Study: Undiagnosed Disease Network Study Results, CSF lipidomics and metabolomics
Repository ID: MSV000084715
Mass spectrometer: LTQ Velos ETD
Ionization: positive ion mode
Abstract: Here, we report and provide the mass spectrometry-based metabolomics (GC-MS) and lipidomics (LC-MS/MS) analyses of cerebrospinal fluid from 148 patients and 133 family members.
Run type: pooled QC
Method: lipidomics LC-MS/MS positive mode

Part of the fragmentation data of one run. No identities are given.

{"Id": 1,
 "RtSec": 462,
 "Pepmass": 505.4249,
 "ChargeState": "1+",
 "Mz": [206.108, 411.233, 445.129, 446.437, 447.354, 448.253, 487.346, 488.236],
 "rel_int": [2, 4, 6, 4, 100, 2, 9, 19]}

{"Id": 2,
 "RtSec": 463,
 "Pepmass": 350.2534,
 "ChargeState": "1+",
 "Mz": [115.094, 117.073, 133.104, 135.084, 143.089, 144.120, 171.120, 218.157, 350.254],
 "rel_int": [14, 4, 7, 4, 15, 2, 100, 8, 10]}

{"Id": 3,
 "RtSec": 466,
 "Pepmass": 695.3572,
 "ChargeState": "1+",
 "Mz": [221.083, 379.137, 507.195, 637.497, 638.492, 639.359, 652.655, 657.046, 677.457, 686.769],
 "rel_int": [8, 6, 8, 18, 6, 6, 9, 14, 9, 100]}

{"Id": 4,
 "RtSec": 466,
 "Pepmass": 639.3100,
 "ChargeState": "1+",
 "Mz": [337.024, 338.027, 393.086, 394.089, 395.092, 526.183, 527.186, 582.246, 583.249, 639.312],
 "rel_int": [3, 3, 5, 9, 7, 16, 31, 28, 100, 14]}

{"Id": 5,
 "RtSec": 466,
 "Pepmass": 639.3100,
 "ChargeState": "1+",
 "Mz": [526.217, 527.196, 581.557, 582.345, 583.181],
 "rel_int": [3, 2, 19, 100, 76]}

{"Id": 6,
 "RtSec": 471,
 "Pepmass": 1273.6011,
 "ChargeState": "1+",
 "Mz": [119.102, 171.084, 227.221, 314.937, 337.033, 440.786, 525.174, 581.242, 637.308, 735.833],
 "rel_int": [6, 6, 6, 7, 8, 7, 31, 100, 28, 8]}

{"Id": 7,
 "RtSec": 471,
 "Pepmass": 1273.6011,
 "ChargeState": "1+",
 "Mz": [469.075, 525.140, 581.201, 637.280],
 "rel_int": [2, 13, 38, 100]}

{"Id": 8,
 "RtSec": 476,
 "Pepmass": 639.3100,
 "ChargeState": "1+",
 "Mz": [337.023, 338.027, 393.086, 394.089, 395.092, 526.183, 527.186, 582.246, 583.248, 639.312],
 "rel_int": [3, 3, 5, 8, 7, 15, 32, 24, 100, 14]}

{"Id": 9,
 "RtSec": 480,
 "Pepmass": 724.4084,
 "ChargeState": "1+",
 "Mz": [627.865, 637.301, 638.828, 657.409, 659.361, 667.537, 680.401, 681.543, 706.614, 707.444],
 "rel_int": [23, 36, 37, 18, 39, 26, 22, 17, 100, 33]}

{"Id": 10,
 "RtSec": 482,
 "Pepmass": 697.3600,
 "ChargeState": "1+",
 "Mz": [621.452, 625.990, 637.310, 638.354, 639.601, 641.377, 659.296, 679.539, 680.642, 689.121],
 "rel_int": [3, 23, 100, 13, 5, 3, 7, 7, 4, 11]}

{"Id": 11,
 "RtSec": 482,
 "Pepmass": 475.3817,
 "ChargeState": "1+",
 "Mz": [133.084, 162.111, 163.117, 190.083, 191.090, 192.096, 208.116, 209.122, 428.371, 429.377],
 "rel_int": [5, 24, 46, 8, 95, 100, 5, 64, 4, 6]}

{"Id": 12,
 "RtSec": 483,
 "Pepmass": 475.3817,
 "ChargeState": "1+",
 "Mz": [163.129, 190.107, 191.104, 192.076, 208.233, 209.108, 428.408, 429.391, 456.417, 457.369],
 "rel_int": [7, 4, 28, 25, 15, 100, 10, 15, 24, 31]}

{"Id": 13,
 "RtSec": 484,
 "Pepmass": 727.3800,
 "Mz": [293.056, 329.948, 369.183, 525.165, 557.203, 613.269, 669.332, 727.385],
 "rel_int": [2, 2, 12, 5, 6, 48, 100, 22]}

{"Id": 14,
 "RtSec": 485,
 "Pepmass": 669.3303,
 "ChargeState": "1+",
 "Mz": [181.026, 245.094, 283.109, 313.120, 369.183, 383.199, 501.145, 557.206, 613.270, 669.333],
 "rel_int": [17, 7, 12, 29, 100, 3, 4, 56, 97, 45]}

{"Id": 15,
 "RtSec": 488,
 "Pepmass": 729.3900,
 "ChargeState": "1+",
 "Mz": [369.182, 370.187, 525.153, 558.206, 613.271, 614.272, 615.275, 669.326, 670.335, 671.337],
 "rel_int": [20, 21, 10, 12, 27, 67, 24, 16, 100, 50]}

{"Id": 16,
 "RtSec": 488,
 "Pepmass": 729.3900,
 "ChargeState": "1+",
 "Mz": [669.363, 670.322, 671.320],
 "rel_int": [16, 100, 20]}

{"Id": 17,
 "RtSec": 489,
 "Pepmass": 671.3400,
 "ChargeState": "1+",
 "Mz": [181.026, 313.120, 369.183, 370.186, 371.189, 558.210, 559.213, 614.273, 615.275, 671.339],
 "rel_int": [26, 26, 67, 95, 32, 59, 33, 100, 68, 37]}

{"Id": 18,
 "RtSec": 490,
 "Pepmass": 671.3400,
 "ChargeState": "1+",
 "Mz": [369.156, 370.186, 558.207, 559.175, 613.596, 614.352, 615.186],
 "rel_int": [4, 5, 6, 3, 20, 100, 40]}

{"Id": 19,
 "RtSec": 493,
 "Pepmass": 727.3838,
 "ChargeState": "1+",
 "Mz": [219.222, 313.117, 313.934, 369.182, 490.405, 501.116, 512.407, 557.205, 613.269, 669.332],
 "rel_int": [7, 11, 6, 35, 5, 7, 6, 11, 73, 100]}

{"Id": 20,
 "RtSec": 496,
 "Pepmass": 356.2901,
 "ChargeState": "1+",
 "Mz": [104.043, 128.078, 146.059, 147.127],
 "rel_int": [10, 8, 100, 5]}

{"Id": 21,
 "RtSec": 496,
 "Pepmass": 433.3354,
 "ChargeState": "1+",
 "Mz": [162.111, 163.117, 164.101, 191.112, 204.099, 205.105, 206.111, 223.138, 372.309, 373.315],
 "rel_int": [19, 68, 4, 9, 5, 100, 98, 65, 6, 23]}

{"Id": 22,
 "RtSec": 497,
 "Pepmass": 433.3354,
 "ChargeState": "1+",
 "Mz": [163.176, 205.159, 206.136, 223.161, 372.373, 373.355, 400.395, 401.310, 414.378, 415.339],
 "rel_int": [3, 15, 12, 100, 5, 17, 21, 63, 9, 15]}

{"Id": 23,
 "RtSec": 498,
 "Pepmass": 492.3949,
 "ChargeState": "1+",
 "Mz": [209.211, 292.115, 420.219, 433.006, 434.363, 447.334, 449.412, 457.289, 474.381, 475.322],
 "rel_int": [27, 29, 27, 74, 100, 90, 26, 28, 44, 49]}

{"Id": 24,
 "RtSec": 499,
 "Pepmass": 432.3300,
 "Mz": [166.105, 204.141, 205.111, 222.119, 371.392, 372.334, 399.354, 400.319, 413.361, 414.371],
 "rel_int": [5, 8, 18, 100, 3, 16, 11, 68, 5, 19]}

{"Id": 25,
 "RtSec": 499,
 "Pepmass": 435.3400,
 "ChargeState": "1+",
 "Mz": [163.117, 164.120, 205.105, 206.110, 207.115, 208.118, 223.137, 224.142, 225.146, 375.322],
 "rel_int": [45, 37, 49, 100, 76, 28, 16, 31, 21, 21]}

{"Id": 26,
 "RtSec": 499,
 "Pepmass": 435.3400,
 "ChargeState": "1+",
 "Mz": [206.113, 207.124, 223.119, 224.121, 225.102, 375.259, 402.302, 403.292, 416.348, 417.311],
 "rel_int": [20, 19, 42, 100, 72, 21, 56, 94, 36, 33]}

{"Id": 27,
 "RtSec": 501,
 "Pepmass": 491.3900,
 "Mz": [91.871, 97.915, 99.036, 184.872, 237.025, 239.263, 288.715, 371.167, 472.216],
 "rel_int": [55, 54, 56, 60, 65, 52, 69, 100, 71]}

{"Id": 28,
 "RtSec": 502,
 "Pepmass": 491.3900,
 "Mz": [371.198, 431.249, 433.336, 447.042, 454.951, 472.711, 473.388, 474.309, 482.983, 491.395],
 "rel_int": [16, 27, 37, 13, 12, 31, 63, 26, 20, 100]}

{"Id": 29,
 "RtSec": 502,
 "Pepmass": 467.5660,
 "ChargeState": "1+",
 "Mz": [120.081, 121.087, 167.092, 168.096],
 "rel_int": [38, 57, 100, 2]}

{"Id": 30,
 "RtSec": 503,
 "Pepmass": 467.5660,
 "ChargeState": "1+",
 "Mz": [120.055, 121.061, 167.045, 168.059, 420.442, 449.427, 450.171],
 "rel_int": [17, 24, 100, 4, 2, 43, 3]}

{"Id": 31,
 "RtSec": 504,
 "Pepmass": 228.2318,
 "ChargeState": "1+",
 "Mz": [57.006, 102.077, 116.078, 124.925, 130.103, 135.038, 149.111, 184.058, 186.832, 200.180],
 "rel_int": [6, 100, 32, 12, 4, 5, 14, 3, 12, 8]}

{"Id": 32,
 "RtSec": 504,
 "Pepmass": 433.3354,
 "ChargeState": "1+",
 "Mz": [162.110, 163.117, 164.121, 205.105, 206.110, 207.115, 223.138, 224.142, 373.313, 374.319],
 "rel_int": [11, 44, 25, 66, 100, 45, 31, 36, 9, 24]}

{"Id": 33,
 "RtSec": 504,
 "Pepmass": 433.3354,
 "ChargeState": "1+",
 "Mz": [205.086, 206.101, 223.141, 224.124, 373.318, 374.308, 401.353, 402.300, 415.349, 416.336],
 "rel_int": [13, 24, 79, 100, 11, 23, 44, 94, 21, 24]}

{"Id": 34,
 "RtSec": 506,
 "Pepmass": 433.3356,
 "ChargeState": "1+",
 "Mz": [133.108, 162.111, 163.117, 191.112, 204.099, 205.105, 206.111, 223.138, 372.309, 373.315],
 "rel_int": [8, 19, 65, 8, 6, 100, 94, 60, 5, 22]}

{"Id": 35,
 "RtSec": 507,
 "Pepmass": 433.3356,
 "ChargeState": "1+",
 "Mz": [133.053, 205.096, 206.131, 223.092, 372.351, 373.311, 400.319, 401.308, 414.363, 415.383],
 "rel_int": [5, 15, 13, 100, 4, 16, 23, 63, 10, 22]}

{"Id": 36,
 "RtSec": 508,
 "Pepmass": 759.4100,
 "Mz": [184.073, 241.062, 245.093, 283.263, 284.267, 301.156, 371.199, 401.209, 645.293, 701.357],
 "rel_int": [3, 7, 12, 10, 6, 4, 5, 100, 2, 37]}

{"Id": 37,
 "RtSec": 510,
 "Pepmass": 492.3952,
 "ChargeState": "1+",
 "Mz": [267.055, 433.215, 434.275, 435.280, 448.544, 450.683, 457.342, 474.668, 475.458, 484.433],
 "rel_int": [26, 55, 21, 38, 28, 21, 30, 23, 100, 24]}

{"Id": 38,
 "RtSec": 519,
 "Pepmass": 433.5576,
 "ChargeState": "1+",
 "Mz": [114.066, 133.083, 133.108],
 "rel_int": [4, 100, 9]}

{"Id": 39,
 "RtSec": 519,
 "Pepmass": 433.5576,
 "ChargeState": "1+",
 "Mz": [114.081, 133.089, 133.989, 223.149, 377.118, 401.350, 414.726],
 "rel_int": [4, 100, 3, 4, 6, 2, 3]}

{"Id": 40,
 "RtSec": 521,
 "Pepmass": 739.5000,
 "Mz": [203.121, 219.128, 220.156, 303.230, 521.378, 522.359, 655.443, 681.292, 721.568, 722.634],
 "rel_int": [3, 32, 3, 15, 100, 19, 3, 3, 8, 3]}

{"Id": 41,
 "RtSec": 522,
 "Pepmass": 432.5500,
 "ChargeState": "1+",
 "Mz": [90.033, 114.033, 132.067, 133.049, 166.104, 222.209, 279.183, 321.059, 377.094, 415.275],
 "rel_int": [3, 4, 5, 100, 2, 3, 2, 5, 9, 9]}

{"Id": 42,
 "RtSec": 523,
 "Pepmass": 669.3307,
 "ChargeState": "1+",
 "Mz": [181.026, 245.094, 283.109, 313.120, 369.183, 383.199, 501.144, 557.206, 613.269, 669.332],
 "rel_int": [19, 8, 13, 32, 100, 4, 4, 58, 96, 41]}

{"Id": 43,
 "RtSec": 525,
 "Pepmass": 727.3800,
 "Mz": [427.221, 513.502, 597.366, 645.166, 667.414, 668.551, 669.384, 671.326, 709.518, 710.492],
 "rel_int": [12, 11, 11, 15, 16, 15, 100, 16, 32, 18]}

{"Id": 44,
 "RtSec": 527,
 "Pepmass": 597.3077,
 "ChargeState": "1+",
 "Mz": [219.162, 365.194, 387.128, 455.089, 509.344, 537.262, 539.270, 561.736, 578.496, 579.468],
 "rel_int": [15, 14, 25, 26, 24, 37, 50, 16, 38, 100]}

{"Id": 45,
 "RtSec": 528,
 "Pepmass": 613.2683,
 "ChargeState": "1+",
 "Mz": [181.026, 189.031, 227.047, 245.094, 283.109, 313.120, 369.183, 501.144, 557.206, 613.269],
 "rel_int": [7, 5, 5, 8, 12, 100, 29, 8, 82, 37]}

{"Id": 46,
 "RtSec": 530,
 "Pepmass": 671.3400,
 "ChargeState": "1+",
 "Mz": [181.026, 313.120, 369.183, 370.186, 371.188, 558.210, 559.212, 614.272, 615.275, 671.338],
 "rel_int": [23, 23, 60, 88, 50, 47, 49, 68, 100, 61]}

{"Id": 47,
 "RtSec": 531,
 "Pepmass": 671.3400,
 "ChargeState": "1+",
 "Mz": [370.233, 558.280, 575.405, 593.436, 613.491, 614.389, 615.319, 639.338, 653.454, 654.538],
 "rel_int": [6, 7, 6, 13, 14, 97, 100, 7, 12, 11]}

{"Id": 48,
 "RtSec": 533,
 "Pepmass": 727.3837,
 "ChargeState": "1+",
 "Mz": [471.057, 573.511, 615.192, 653.471, 654.302, 667.431, 668.510, 669.343, 691.106, 709.387],
 "rel_int": [15, 16, 9, 10, 9, 45, 11, 100, 13, 28]}

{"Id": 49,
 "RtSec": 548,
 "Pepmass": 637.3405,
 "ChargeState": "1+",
 "Mz": [165.031, 229.099, 241.063, 297.125, 353.188, 393.086, 525.158, 525.223, 581.284, 637.343],
 "rel_int": [14, 2, 7, 12, 100, 5, 6, 23, 92, 96]}

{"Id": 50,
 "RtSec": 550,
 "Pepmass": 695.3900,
 "Mz": [353.187, 581.279, 637.342, 695.394],
 "rel_int": [7, 18, 100, 43]}

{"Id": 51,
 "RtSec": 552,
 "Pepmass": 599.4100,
 "Mz": [163.113, 219.174, 220.178, 221.181, 543.197],
 "rel_int": [2, 93, 100, 37, 2]}

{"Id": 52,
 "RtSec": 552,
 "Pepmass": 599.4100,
 "Mz": [203.151, 219.184, 220.183, 221.160, 525.233, 526.273, 580.324, 581.581, 582.379],
 "rel_int": [2, 94, 100, 38, 5, 7, 3, 23, 34]}

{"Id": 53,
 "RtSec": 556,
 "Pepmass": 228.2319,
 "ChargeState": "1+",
 "Mz": [56.975, 111.127, 116.138, 168.133, 169.131, 170.197, 175.206, 192.206, 210.182, 211.242],
 "rel_int": [18, 25, 62, 16, 12, 35, 10, 10, 55, 100]}

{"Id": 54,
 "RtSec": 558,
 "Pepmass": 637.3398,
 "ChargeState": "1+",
 "Mz": [165.031, 241.063, 297.125, 353.188, 393.086, 525.172, 525.236, 581.227, 581.298, 637.345],
 "rel_int": [17, 8, 13, 100, 15, 33, 13, 66, 53, 90]}

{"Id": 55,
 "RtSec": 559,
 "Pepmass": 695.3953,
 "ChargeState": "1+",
 "Mz": [184.074, 227.169, 272.750, 353.187, 384.058, 442.440, 491.596, 544.638, 581.278, 637.341],
 "rel_int": [9, 5, 5, 34, 5, 5, 5, 5, 33, 100]}

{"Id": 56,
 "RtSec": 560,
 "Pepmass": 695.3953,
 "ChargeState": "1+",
 "Mz": [613.373, 635.328, 637.355, 677.480],
 "rel_int": [2, 3, 100, 4]}

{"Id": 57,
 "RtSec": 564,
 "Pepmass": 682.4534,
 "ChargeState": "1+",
 "Mz": [369.170, 571.283, 597.192, 622.566, 627.279, 637.370, 647.438, 664.345, 665.273, 673.641],
 "rel_int": [8, 8, 6, 7, 100, 25, 6, 7, 8, 6]}

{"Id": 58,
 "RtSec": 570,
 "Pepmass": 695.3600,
 "Mz": [184.040, 307.220, 457.346, 565.353, 609.647, 621.456, 635.347, 637.471, 639.399, 677.420],
 "rel_int": [78, 23, 61, 19, 41, 24, 100, 74, 19, 61]}

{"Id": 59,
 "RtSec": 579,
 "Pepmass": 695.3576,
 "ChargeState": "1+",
 "Mz": [184.047, 609.931, 619.536, 621.416, 635.230, 637.366, 639.253, 659.380, 677.354, 678.362],
 "rel_int": [23, 23, 20, 23, 69, 100, 21, 26, 85, 26]}

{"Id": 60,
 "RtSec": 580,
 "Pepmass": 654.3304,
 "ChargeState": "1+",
 "Mz": [329.097, 330.101, 370.185, 409.064, 410.067, 448.173, 541.158, 542.161, 597.216, 598.222],
 "rel_int": [10, 8, 5, 9, 9, 5, 16, 48, 13, 100]}

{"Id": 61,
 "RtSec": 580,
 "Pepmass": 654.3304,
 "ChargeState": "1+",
 "Mz": [369.218, 370.200, 447.188, 448.182, 541.224, 542.258, 597.317, 598.272, 622.468, 637.335],
 "rel_int": [69, 84, 21, 24, 4, 7, 37, 100, 4, 81]}

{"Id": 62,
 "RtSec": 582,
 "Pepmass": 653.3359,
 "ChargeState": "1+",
 "Mz": [147.117, 181.026, 267.151, 329.097, 369.183, 409.063, 447.170, 541.158, 597.218, 621.311],
 "rel_int": [3, 23, 4, 2, 100, 2, 31, 8, 14, 6]}

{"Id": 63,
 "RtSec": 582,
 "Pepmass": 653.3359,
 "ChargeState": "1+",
 "Mz": [369.170, 447.146, 597.242, 621.306],
 "rel_int": [100, 27, 33, 3]}

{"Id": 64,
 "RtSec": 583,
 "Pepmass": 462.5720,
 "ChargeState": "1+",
 "Mz": [143.122, 145.064, 146.062, 429.755, 445.535],
 "rel_int": [35, 84, 3, 10, 100]}

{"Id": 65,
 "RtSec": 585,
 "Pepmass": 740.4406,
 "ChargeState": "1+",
 "Mz": [369.156, 447.116, 652.685, 653.343],
 "rel_int": [13, 2, 11, 100]}

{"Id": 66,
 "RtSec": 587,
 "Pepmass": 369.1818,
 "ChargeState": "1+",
 "Mz": [147.140, 181.046, 189.158, 309.372, 310.294, 313.191, 333.226, 350.384, 351.243],
 "rel_int": [3, 100, 3, 5, 2, 4, 2, 13, 16]}

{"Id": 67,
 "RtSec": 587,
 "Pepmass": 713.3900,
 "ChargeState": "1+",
 "Mz": [369.179, 370.195, 371.247, 448.277, 598.291, 653.448, 654.376, 655.348],
 "rel_int": [6, 10, 6, 3, 2, 8, 57, 100]}

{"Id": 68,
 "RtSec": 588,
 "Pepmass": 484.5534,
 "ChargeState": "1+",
 "Mz": [335.371, 417.697, 418.672, 424.428, 425.342, 466.382, 467.403],
 "rel_int": [26, 28, 29, 26, 24, 36, 100]}

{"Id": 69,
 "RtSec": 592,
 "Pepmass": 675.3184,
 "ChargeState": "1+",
 "Mz": [469.179, 470.315, 545.266, 615.427, 617.373, 619.236, 639.090, 640.520, 657.620, 658.425],
 "rel_int": [100, 16, 12, 15, 11, 25, 15, 18, 46, 21]}

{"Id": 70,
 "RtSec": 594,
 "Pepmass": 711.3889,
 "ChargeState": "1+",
 "Mz": [177.096, 181.025, 194.172, 369.182, 379.041, 447.170, 546.570, 597.269, 621.306, 653.335],
 "rel_int": [2, 4, 2, 100, 3, 28, 2, 4, 7, 4]}

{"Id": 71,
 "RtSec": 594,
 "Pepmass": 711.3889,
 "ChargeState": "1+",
 "Mz": [369.193, 447.290, 597.335, 653.311],
 "rel_int": [13, 3, 2, 100]}

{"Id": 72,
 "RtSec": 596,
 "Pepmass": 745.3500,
 "Mz": [104.107, 133.085, 173.934, 321.690, 387.148, 561.349, 631.235, 687.298, 688.088, 745.349],
 "rel_int": [8, 12, 6, 7, 10, 7, 63, 100, 6, 30]}

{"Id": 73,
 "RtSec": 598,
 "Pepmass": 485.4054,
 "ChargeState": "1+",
 "Mz": [125.073, 185.125, 424.674, 427.336, 452.521],
 "rel_int": [5, 9, 4, 100, 4]}

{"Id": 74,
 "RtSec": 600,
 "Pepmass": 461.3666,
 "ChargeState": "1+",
 "Mz": [162.111, 163.117, 164.101, 191.112, 204.099, 205.105, 206.111, 223.138, 400.340, 401.347],
 "rel_int": [20, 65, 5, 8, 5, 100, 95, 64, 5, 21]}

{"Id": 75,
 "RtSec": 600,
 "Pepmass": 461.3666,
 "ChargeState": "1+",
 "Mz": [205.155, 206.130, 222.256, 223.150, 400.395, 401.383, 428.408, 429.354, 442.401, 443.381],
 "rel_int": [21, 18, 8, 100, 7, 19, 29, 70, 11, 16]}

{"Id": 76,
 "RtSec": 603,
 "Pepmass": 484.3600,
 "Mz": [424.407, 466.394, 467.292],
 "rel_int": [78, 100, 97]}

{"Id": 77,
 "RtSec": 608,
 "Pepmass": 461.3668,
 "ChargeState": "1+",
 "Mz": [136.106, 162.110, 163.117, 191.112, 204.099, 205.105, 206.111, 223.138, 400.341, 401.347],
 "rel_int": [4, 19, 60, 7, 7, 100, 91, 57, 5, 19]}

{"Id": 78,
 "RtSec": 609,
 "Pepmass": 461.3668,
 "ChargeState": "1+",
 "Mz": [204.105, 205.072, 206.067, 223.133, 400.395, 401.364, 428.351, 429.347, 442.380, 443.402],
 "rel_int": [3, 20, 15, 100, 6, 18, 24, 70, 11, 19]}

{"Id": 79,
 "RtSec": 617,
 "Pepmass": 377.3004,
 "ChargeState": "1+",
 "Mz": [85.092, 87.049, 92.030, 102.119, 132.019, 135.115, 195.102, 317.180, 359.318, 360.287],
 "rel_int": [100, 16, 48, 13, 62, 12, 13, 10, 51, 32]}

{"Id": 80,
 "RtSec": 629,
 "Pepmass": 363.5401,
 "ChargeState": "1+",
 "Mz": [90.126, 149.024, 307.128, 346.312, 346.333, 346.390, 346.430, 346.671, 346.698, 346.832],
 "rel_int": [100, 20, 27, 22, 20, 35, 31, 18, 21, 18]}

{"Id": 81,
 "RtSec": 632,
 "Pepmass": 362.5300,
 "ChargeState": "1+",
 "Mz": [90.126, 144.842, 211.075, 212.079, 264.843, 276.204, 306.126, 358.318],
 "rel_int": [43, 18, 41, 100, 19, 18, 58, 17]}

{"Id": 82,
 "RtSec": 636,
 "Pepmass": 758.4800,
 "Mz": [374.260, 504.501, 505.363, 567.383, 568.352, 701.433, 702.527, 726.428, 740.528, 741.527],
 "rel_int": [23, 18, 100, 21, 21, 33, 32, 17, 28, 18]}

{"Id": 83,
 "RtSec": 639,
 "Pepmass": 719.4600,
 "Mz": [191.107, 192.116, 533.236, 534.162, 645.512, 646.386, 663.317, 700.807, 702.341, 702.975],
 "rel_int": [3, 2, 3, 3, 5, 18, 17, 2, 100, 2]}

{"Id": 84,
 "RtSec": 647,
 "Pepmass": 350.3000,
 "Mz": [143.052, 144.175, 171.095, 218.105, 332.344],
 "rel_int": [7, 5, 94, 100, 6]}

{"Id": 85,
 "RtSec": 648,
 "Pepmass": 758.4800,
 "Mz": [219.186, 374.252, 503.080, 505.271, 539.358, 698.884, 699.997, 701.026, 740.562, 741.522],
 "rel_int": [19, 13, 14, 59, 14, 33, 100, 33, 27, 16]}

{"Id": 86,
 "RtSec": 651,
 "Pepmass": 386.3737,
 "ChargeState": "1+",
 "Mz": [165.081, 255.113, 323.151, 326.151, 327.102, 331.178, 350.142, 351.261, 368.400, 369.232],
 "rel_int": [11, 10, 38, 18, 14, 28, 12, 22, 37, 100]}

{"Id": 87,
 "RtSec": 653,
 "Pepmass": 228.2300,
 "Mz": [88.046, 102.135, 165.095, 168.210, 169.119, 170.086, 192.224, 193.242, 210.142, 211.235],
 "rel_int": [89, 47, 10, 16, 25, 67, 20, 64, 63, 100]}

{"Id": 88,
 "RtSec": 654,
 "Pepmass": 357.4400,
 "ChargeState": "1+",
 "Mz": [356.292, 356.351, 356.433, 357.147, 357.305, 357.346, 357.360, 357.439],
 "rel_int": [1, 2, 13, 10, 1, 1, 1, 100]}

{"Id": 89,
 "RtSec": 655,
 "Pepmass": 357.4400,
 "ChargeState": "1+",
 "Mz": [209.115, 265.252, 269.175, 283.270, 297.104, 299.090, 310.381, 311.267, 339.148, 340.165],
 "rel_int": [17, 16, 16, 24, 27, 14, 24, 89, 100, 23]}

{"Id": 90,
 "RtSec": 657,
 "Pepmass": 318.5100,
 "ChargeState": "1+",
 "Mz": [105.106, 126.161, 153.129, 220.234],
 "rel_int": [96, 100, 32, 51]}

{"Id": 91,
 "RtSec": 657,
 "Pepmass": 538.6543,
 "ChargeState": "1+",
 "Mz": [131.112, 132.096, 132.118, 146.111, 205.149, 206.155, 207.158, 238.181],
 "rel_int": [4, 41, 24, 50, 2, 100, 2, 11]}

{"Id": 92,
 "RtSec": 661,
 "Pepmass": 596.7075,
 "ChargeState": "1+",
 "Mz": [509.417, 511.249, 536.362, 537.445, 538.583, 539.557, 560.413, 561.208, 578.440, 579.427],
 "rel_int": [3, 3, 6, 14, 100, 4, 3, 4, 13, 9]}

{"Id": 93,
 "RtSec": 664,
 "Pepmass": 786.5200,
 "Mz": [374.273, 468.230, 533.297, 568.416, 726.685, 727.522, 728.584, 730.431, 768.559, 769.672],
 "rel_int": [24, 8, 100, 11, 8, 11, 17, 13, 19, 8]}

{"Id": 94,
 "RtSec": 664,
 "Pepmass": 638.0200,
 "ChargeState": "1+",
 "Mz": [327.024, 330.245, 331.249, 337.025, 393.086, 394.091, 525.178, 526.182, 581.241, 582.246],
 "rel_int": [5, 12, 10, 14, 48, 9, 49, 38, 87, 100]}

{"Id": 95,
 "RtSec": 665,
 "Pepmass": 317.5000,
 "Mz": [94.112, 96.124, 111.114, 121.087, 127.169, 135.096, 190.839, 205.199, 273.087, 299.313],
 "rel_int": [43, 19, 100, 28, 56, 21, 31, 20, 22, 58]}

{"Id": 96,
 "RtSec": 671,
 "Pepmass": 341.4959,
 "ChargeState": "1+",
 "Mz": [170.988, 223.138, 237.082, 242.947, 257.164, 268.961, 281.127, 285.235, 299.267, 323.133],
 "rel_int": [46, 31, 35, 30, 37, 33, 38, 43, 31, 100]}

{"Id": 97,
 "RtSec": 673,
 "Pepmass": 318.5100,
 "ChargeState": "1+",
 "Mz": [124.110, 150.197, 160.189, 187.209, 203.124, 207.258, 271.281, 274.300, 315.659],
 "rel_int": [43, 45, 18, 27, 17, 100, 21, 16, 36]}

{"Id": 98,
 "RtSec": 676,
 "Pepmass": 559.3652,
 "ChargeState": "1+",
 "Mz": [371.289, 474.313, 483.260, 499.304, 501.171, 503.351, 523.198, 540.498, 541.447, 542.378],
 "rel_int": [15, 16, 17, 52, 45, 45, 25, 42, 100, 67]}

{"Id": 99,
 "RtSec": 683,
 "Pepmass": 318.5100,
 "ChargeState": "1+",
 "Mz": [95.130, 111.142, 169.127, 229.287, 243.250, 271.712, 283.026, 301.323],
 "rel_int": [100, 70, 5, 5, 5, 16, 14, 8]}

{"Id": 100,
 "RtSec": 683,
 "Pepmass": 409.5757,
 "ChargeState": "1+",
 "Mz": [109.113, 110.045, 138.135, 348.689, 376.674],
 "rel_int": [100, 2, 5, 3, 38]}
